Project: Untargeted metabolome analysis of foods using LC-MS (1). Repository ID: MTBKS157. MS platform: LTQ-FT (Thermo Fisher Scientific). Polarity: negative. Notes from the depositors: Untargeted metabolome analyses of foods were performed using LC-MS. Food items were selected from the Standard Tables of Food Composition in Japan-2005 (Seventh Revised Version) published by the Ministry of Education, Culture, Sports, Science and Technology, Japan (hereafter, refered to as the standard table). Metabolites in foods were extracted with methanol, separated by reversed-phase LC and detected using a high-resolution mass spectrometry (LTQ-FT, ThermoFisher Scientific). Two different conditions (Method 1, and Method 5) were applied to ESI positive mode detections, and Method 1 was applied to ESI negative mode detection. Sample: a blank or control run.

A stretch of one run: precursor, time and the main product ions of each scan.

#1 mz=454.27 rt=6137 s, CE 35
dominant [> 50 %] | 407.35, 408.35
minor [≤ 10 %] | 435.16, 436.21

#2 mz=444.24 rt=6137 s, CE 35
dominant [> 50 %] | 387.35, 388.50
intermediate [10–50 %] | 353.29, 381.38, 389.32, 390.33, 398.16, 399.50, 407.21, 408.38, 425.41, 426.34
minor [≤ 10 %] | 141.03, 151.18, 171.32, 179.02, 180.10, 208.93, 217.24, 249.92, 255.21, 258.02, 317.53, 330.20, 335.36, 338.31, 351.51, 354.31, 359.45, 363.13, 371.41, 384.12, 385.56, 400.32, 415.43, 427.33

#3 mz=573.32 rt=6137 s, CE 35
dominant [> 50 %] | 519.46

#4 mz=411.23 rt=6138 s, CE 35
dominant [> 50 %] | 349.49, 392.19, 393.37
intermediate [10–50 %] | 339.25, 357.42, 367.28
minor [≤ 10 %] | 262.99, 281.42, 295.17, 309.27, 329.40, 353.15, 365.54, 390.28, 395.36

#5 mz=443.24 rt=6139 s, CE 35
dominant [> 50 %] | 353.32, 387.32, 407.37
intermediate [10–50 %] | 179.07, 259.45, 265.36, 277.36, 321.33, 337.18, 355.23, 388.34, 389.42, 391.09, 396.99, 399.56, 406.26, 415.39, 424.54, 425.24
minor [≤ 10 %] | 136.00, 143.00, 151.12, 167.03, 170.95, 183.24, 219.37, 255.14, 285.03, 309.23, 335.19, 362.35, 375.12, 381.31, 398.45, 414.32, 426.67

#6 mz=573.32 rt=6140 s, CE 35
dominant [> 50 %] | 519.44
minor [≤ 10 %] | 555.38

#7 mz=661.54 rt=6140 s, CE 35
dominant [> 50 %] | 619.71, 644.47, 645.44
intermediate [10–50 %] | 286.15, 299.29, 326.50, 340.23, 406.15, 476.39, 499.32, 512.14, 594.66, 599.83, 600.87, 602.23, 603.39, 616.13, 617.62, 618.85, 626.19, 630.78
minor [≤ 10 %] | 293.11, 317.07, 327.56, 408.07, 409.23, 438.60, 460.59, 590.55, 606.42, 608.11, 628.24, 646.34, 647.50, 657.31

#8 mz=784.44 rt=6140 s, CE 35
dominant [> 50 %] | 454.20
intermediate [10–50 %] | 748.56
minor [≤ 10 %] | 439.16

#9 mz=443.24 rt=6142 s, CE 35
dominant [> 50 %] | 353.41, 387.55, 407.38
intermediate [10–50 %] | 253.23, 335.45, 339.48, 371.11, 389.46, 398.42, 424.34, 425.36
minor [≤ 10 %] | 175.71, 179.11, 215.40, 233.30, 237.34, 243.26, 251.35, 255.28, 274.12, 277.27, 283.34, 293.11, 298.82, 299.53, 323.69, 327.43, 337.40, 355.47, 357.52, 382.18, 388.43, 395.01, 397.10, 399.40, 415.46

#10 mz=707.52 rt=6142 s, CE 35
dominant [> 50 %] | 299.27
intermediate [10–50 %] | 688.70
minor [≤ 10 %] | 419.17, 644.89, 648.96, 653.47, 671.24, 689.62

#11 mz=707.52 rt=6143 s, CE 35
dominant [> 50 %] | 387.40
intermediate [10–50 %] | 299.40, 300.38, 651.81, 655.34, 664.77, 673.18, 690.77, 691.71
minor [≤ 10 %] | 255.41, 297.36, 301.10, 413.39, 451.62, 455.20, 456.03, 553.87, 563.49, 598.56, 605.45, 615.30, 625.74, 639.86, 641.03, 646.04, 647.92, 650.06, 653.55, 663.75, 665.70, 667.74, 671.53, 672.54, 675.77, 681.32, 693.47

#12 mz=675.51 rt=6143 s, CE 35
dominant [> 50 %] | 587.63, 629.27, 631.00, 631.90, 637.43, 655.72, 657.55, 675.40
intermediate [10–50 %] | 275.15, 299.26, 311.10, 313.48, 323.34, 325.51, 353.76, 355.25, 385.58, 393.76, 399.48, 407.32, 491.43, 501.31, 516.19, 521.50, 539.20, 572.68, 581.33, 589.63, 597.63, 605.31, 607.43, 619.21, 621.71, 633.83, 639.28, 642.72

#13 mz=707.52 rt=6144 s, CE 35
dominant [> 50 %] | 299.33
intermediate [10–50 %] | 688.84, 689.71
minor [≤ 10 %] | 253.28, 643.47, 644.70, 646.75, 647.66, 653.46, 663.58, 670.90, 671.57

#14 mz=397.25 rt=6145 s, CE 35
dominant [> 50 %] | 325.27, 343.31
intermediate [10–50 %] | 353.26, 379.41
minor [≤ 10 %] | 339.20, 351.29, 354.37, 359.19

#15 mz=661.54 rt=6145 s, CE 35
dominant [> 50 %] | 600.30, 644.58, 645.64
intermediate [10–50 %] | 293.23, 299.44, 300.55, 407.96, 430.35, 434.56, 451.20, 475.80, 519.48, 522.22, 544.88, 578.35, 583.89, 601.80, 616.23, 617.84, 619.91, 626.23, 634.29, 646.70
minor [≤ 10 %] | 290.11, 336.61, 339.47, 358.23, 478.20, 506.12, 574.45, 577.39, 604.15, 608.40, 618.48, 627.05, 629.52

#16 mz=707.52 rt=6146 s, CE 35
dominant [> 50 %] | 387.46
intermediate [10–50 %] | 299.36, 300.27, 653.54, 655.40, 664.78, 691.60
minor [≤ 10 %] | 301.56, 367.25, 383.40, 391.12, 435.89, 437.22, 523.54, 615.22, 619.72, 621.78, 629.48, 637.52, 645.28, 648.66, 651.85, 665.84, 673.55, 692.58, 704.12

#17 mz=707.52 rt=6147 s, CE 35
dominant [> 50 %] | 299.37
intermediate [10–50 %] | 689.69
minor [≤ 10 %] | 359.29, 627.72, 647.72, 653.51, 670.90, 671.54, 688.68

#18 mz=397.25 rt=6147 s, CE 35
dominant [> 50 %] | 325.38, 343.32
intermediate [10–50 %] | 339.16, 353.37, 379.38
minor [≤ 10 %] | 243.18, 289.07, 298.45, 299.21, 309.22, 327.46, 335.34, 337.11, 341.50, 351.33, 361.09, 378.42

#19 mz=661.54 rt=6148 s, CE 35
dominant [> 50 %] | 340.55, 617.51, 626.31, 644.41, 645.94
intermediate [10–50 %] | 269.33, 300.37, 311.57, 398.20, 401.26, 409.22, 416.39, 417.54, 478.21, 555.49, 558.77, 562.86, 582.49, 594.12, 601.87, 608.77, 618.45, 619.26, 620.72, 624.41, 627.55, 633.76, 646.74, 648.89
minor [≤ 10 %] | 312.27, 347.04, 348.44, 428.19, 558.13, 594.84, 598.12

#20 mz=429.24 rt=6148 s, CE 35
dominant [> 50 %] | 339.29, 341.22, 411.16
intermediate [10–50 %] | 179.12, 260.98, 263.32, 325.22, 343.32, 357.30, 384.80
minor [≤ 10 %] | 143.78, 158.97, 160.83, 162.10, 162.91, 176.98, 283.29, 307.35, 312.59, 313.32, 315.37, 321.31, 332.23, 355.48, 361.40, 367.26, 369.21, 371.51, 372.29, 382.55, 385.62, 388.54, 393.14, 394.43, 396.42, 411.78

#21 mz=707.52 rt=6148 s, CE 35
dominant [> 50 %] | 299.24, 387.37
intermediate [10–50 %] | 300.32, 301.22, 549.63, 604.46, 655.40, 673.16, 691.43
minor [≤ 10 %] | 231.39, 234.40, 263.42, 311.15, 327.52, 339.18, 355.67, 359.57, 361.22, 378.21, 396.67, 452.62, 455.35, 504.52, 507.73, 598.22, 620.55, 637.38, 648.62, 650.80, 653.29, 663.82, 664.77, 670.45, 689.08, 690.39, 692.39

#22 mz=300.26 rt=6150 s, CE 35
dominant [> 50 %] | 253.24
intermediate [10–50 %] | 239.27, 254.32, 255.35, 281.34, 282.32
minor [≤ 10 %] | 185.01, 185.97, 199.19, 227.05, 237.36, 240.16, 256.26, 263.21, 263.98, 279.37, 283.91

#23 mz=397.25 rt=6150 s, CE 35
dominant [> 50 %] | 325.32, 343.33
intermediate [10–50 %] | 335.35, 353.21, 379.40
minor [≤ 10 %] | 285.35, 327.45, 329.37, 337.31, 339.34, 351.38, 360.92

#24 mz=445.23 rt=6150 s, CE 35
dominant [> 50 %] | 388.43, 389.63, 399.43, 427.40
intermediate [10–50 %] | 225.01, 259.16, 271.26, 276.57, 281.09, 289.57, 335.30, 337.19, 338.83, 353.04, 354.38, 355.23, 373.22, 381.02, 390.37, 391.49, 400.28, 401.33, 406.25, 407.39, 408.39, 409.23, 417.20, 426.40
minor [≤ 10 %] | 163.94, 179.30, 197.30, 326.88, 397.16, 402.22, 418.29, 428.47

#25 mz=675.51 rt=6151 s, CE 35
dominant [> 50 %] | 471.22, 631.48, 657.31
intermediate [10–50 %] | 299.37, 311.29, 330.27, 339.47, 340.51, 450.21, 453.21, 457.24, 489.31, 529.50, 599.90, 603.46, 629.24, 633.94, 634.65, 639.46, 658.03
minor [≤ 10 %] | 285.23, 293.13, 317.39, 344.96, 384.35, 391.30, 421.60, 465.35, 490.48, 527.56, 571.73, 594.54, 595.61, 596.82, 642.90, 659.69

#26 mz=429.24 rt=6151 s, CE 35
dominant [> 50 %] | 339.39, 341.31, 411.43
intermediate [10–50 %] | 143.90, 158.98, 160.87, 179.14, 321.39, 325.17, 357.46, 385.43, 393.03, 410.77, 412.40
minor [≤ 10 %] | 142.85, 144.94, 146.98, 215.16, 263.43, 273.30, 297.19, 303.38, 311.04, 325.82, 327.24, 337.36, 342.05, 343.30, 383.25, 386.28, 387.33, 388.27, 394.46, 396.28, 409.42, 414.26

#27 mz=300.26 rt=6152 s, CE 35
dominant [> 50 %] | 253.34
intermediate [10–50 %] | 239.27, 254.35, 255.29, 263.25, 281.21, 282.18
minor [≤ 10 %] | 240.35, 256.39, 264.74, 284.05

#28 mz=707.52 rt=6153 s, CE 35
dominant [> 50 %] | 299.25
intermediate [10–50 %] | 300.38, 645.79, 654.50, 672.44, 689.63, 690.53
minor [≤ 10 %] | 345.04, 377.42, 422.72, 440.44, 452.24, 455.23, 460.56, 491.83, 609.82, 623.40, 643.72, 647.83, 662.55, 670.35, 673.65, 674.47, 675.43, 691.43

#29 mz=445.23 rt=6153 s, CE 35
dominant [> 50 %] | 388.34, 389.50, 401.51, 409.38
intermediate [10–50 %] | 241.11, 259.43, 278.80, 335.37, 337.21, 341.51, 343.43, 353.23, 354.51, 355.75, 357.38, 365.30, 371.44, 373.48, 381.17, 387.65, 390.28, 399.28, 400.68, 407.26, 408.45, 411.40, 417.51, 426.42, 427.26, 429.27
minor [≤ 10 %] | 189.27, 312.37, 317.26, 384.32, 391.49, 398.40

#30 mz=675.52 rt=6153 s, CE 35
dominant [> 50 %] | 387.32, 631.60, 657.25
intermediate [10–50 %] | 283.48, 297.44, 311.42, 325.02, 340.28, 381.07, 385.16, 502.57, 601.21, 603.92, 611.59, 617.60, 618.78, 621.57, 629.55, 630.93, 639.44, 656.22, 658.10
minor [≤ 10 %] | 236.16, 274.95, 299.46, 327.41, 341.57, 393.44, 406.29, 448.45, 505.72, 543.21, 571.41, 587.52, 637.60, 648.04

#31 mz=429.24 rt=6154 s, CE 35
dominant [> 50 %] | 339.29, 341.29, 357.35, 411.44
intermediate [10–50 %] | 138.95, 158.88, 179.07, 263.29, 321.36, 343.40, 355.36, 369.28, 385.22, 393.35, 410.76, 412.42
minor [≤ 10 %] | 128.88, 144.92, 161.18, 175.93, 177.02, 211.24, 227.16, 325.37, 335.24, 337.53, 359.23, 361.57, 365.76, 367.47, 374.31, 383.33, 395.39, 396.43, 398.43, 414.36

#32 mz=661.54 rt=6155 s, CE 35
dominant [> 50 %] | 299.29, 339.27, 617.63, 643.26
intermediate [10–50 %] | 237.15, 307.20, 313.32, 355.54, 389.39, 403.46, 415.61, 425.08, 456.94, 488.53, 513.25, 569.50, 583.23, 585.67, 599.41, 604.64, 607.60, 615.43, 618.65, 623.30, 625.54, 626.46, 645.60, 646.34
minor [≤ 10 %] | 277.18, 312.66, 325.03, 573.12, 573.73, 593.61, 601.73, 643.95

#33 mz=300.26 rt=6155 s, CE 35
dominant [> 50 %] | 253.30
intermediate [10–50 %] | 239.44, 254.24, 255.19, 281.31, 282.35
minor [≤ 10 %] | 199.24, 227.22, 240.30, 241.32, 263.22

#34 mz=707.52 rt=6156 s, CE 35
dominant [> 50 %] | 299.27
intermediate [10–50 %] | 300.35, 654.31, 689.67
minor [≤ 10 %] | 407.37, 443.54, 447.43, 563.52, 605.67, 612.61, 619.72, 645.79, 647.81, 662.11, 663.80, 665.17, 670.71, 671.77, 673.93, 680.63, 690.57

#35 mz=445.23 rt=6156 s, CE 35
dominant [> 50 %] | 381.12, 407.38, 409.44, 426.33
intermediate [10–50 %] | 187.10, 237.27, 317.43, 337.36, 338.19, 353.25, 356.22, 387.36, 388.26, 389.28, 390.58, 391.56, 398.31, 400.11, 401.48, 403.61, 427.38, 428.42
minor [≤ 10 %] | 146.92, 225.31, 262.33, 297.06, 299.37, 312.70, 315.04, 318.39, 336.51, 339.21, 345.39, 355.41, 376.17, 399.08

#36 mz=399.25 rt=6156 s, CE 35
dominant [> 50 %] | 325.37, 343.30, 355.23, 381.25
intermediate [10–50 %] | 327.40, 331.12, 337.24, 345.28
minor [≤ 10 %] | 134.56, 148.88, 152.91, 158.82, 189.15, 225.24, 237.38, 244.12, 251.27, 253.60, 283.00, 284.94, 310.95, 313.40, 315.42, 319.15, 323.55, 324.75, 339.47, 341.16, 344.26, 353.25, 363.18, 371.55, 379.39, 382.87

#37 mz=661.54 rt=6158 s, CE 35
dominant [> 50 %] | 643.36
intermediate [10–50 %] | 285.61, 299.45, 300.39, 311.25, 313.43, 339.12, 407.00, 446.39, 544.62, 575.26, 577.21, 589.47, 603.61, 614.94, 617.59, 625.11, 627.83, 629.19, 633.31, 644.96, 646.49
minor [≤ 10 %] | 184.93, 274.90, 405.33, 421.29, 438.57, 487.46, 515.35, 576.06, 600.06, 601.81, 606.90, 615.55, 624.00, 644.06

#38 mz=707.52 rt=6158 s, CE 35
dominant [> 50 %] | 299.26
intermediate [10–50 %] | 300.35, 654.47, 689.78, 690.77
minor [≤ 10 %] | 571.32, 615.89, 645.84, 649.59, 661.83, 662.45, 672.09, 673.39, 691.48

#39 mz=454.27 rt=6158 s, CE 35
dominant [> 50 %] | 407.41, 408.36
minor [≤ 10 %] | 435.42, 436.16

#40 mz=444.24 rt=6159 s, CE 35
dominant [> 50 %] | 387.33
intermediate [10–50 %] | 353.38, 389.49, 399.37, 400.28, 407.31, 425.36, 426.48
minor [≤ 10 %] | 143.20, 161.02, 182.93, 192.21, 216.06, 248.39, 260.12, 275.17, 283.31, 294.17, 295.40, 318.34, 338.52, 342.64, 347.36, 354.52, 357.38, 363.37, 366.83, 372.49, 383.36, 385.40, 388.51, 390.20, 398.15, 408.32, 414.44, 437.36
